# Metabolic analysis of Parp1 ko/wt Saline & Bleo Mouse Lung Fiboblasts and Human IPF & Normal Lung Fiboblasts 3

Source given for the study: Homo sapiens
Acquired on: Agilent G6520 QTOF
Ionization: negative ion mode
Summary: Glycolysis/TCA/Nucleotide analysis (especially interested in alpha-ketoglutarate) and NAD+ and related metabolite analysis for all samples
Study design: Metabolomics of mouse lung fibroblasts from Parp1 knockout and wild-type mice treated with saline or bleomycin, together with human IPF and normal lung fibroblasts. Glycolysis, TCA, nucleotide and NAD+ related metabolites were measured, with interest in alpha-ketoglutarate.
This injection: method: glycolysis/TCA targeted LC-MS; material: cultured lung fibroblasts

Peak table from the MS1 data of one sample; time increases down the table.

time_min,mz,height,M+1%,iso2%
8.90,304.053,9.2e2,-,-
8.90,329.187,7.6e2,-,-
8.91,208.070,1.2e3,-,-
8.91,391.282,9.8e2,-,-
8.91,202.048,6.0e2,-,-
8.93,215.032,1.3e3,-,-
8.93,248.043,1.1e3,-,-
8.93,274.056,9.2e2,-,-
8.93,293.178,6.2e2,-,-
8.95,323.106,1.3e3,-,-
8.95,174.084,8.5e2,-,-
8.95,151.048,7.9e2,-,-
8.96,238.023,1.5e3,-,-
8.96,311.167,9.8e2,-,-
8.96,345.089,9.0e2,-,-
8.96,286.177,8.7e2,-,-
8.96,427.261,6.5e2,-,-
8.96,593.981,5.8e2,-,-
8.98,299.003,1.0e3,-,-
8.98,327.019,6.6e2,-,-
8.98,352.104,6.3e2,-,-
9.00,325.019,1.6e3,-,-
9.00,253.997,1.1e3,-,-
9.00,174.088,1.0e3,-,-
9.00,143.069,7.8e2,-,-
9.01,345.085,1.0e3,-,-
9.01,131.079,9.0e2,-,-
9.01,157.085,7.3e2,-,-
9.01,192.958,5.8e2,-,-
9.03,117.056,1.2e3,-,-
9.03,274.051,1.1e3,-,-
9.03,254.001,9.0e2,-,-
9.03,276.048,7.1e2,-,-
9.03,399.097,6.8e2,-,-
9.05,238.025,1.5e3,-,-
9.05,339.031,1.2e3,-,-
9.05,262.067,1.1e3,-,-
9.05,172.098,1.1e3,-,-
9.05,269.078,9.6e2,-,-
9.05,208.934,8.9e2,-,-
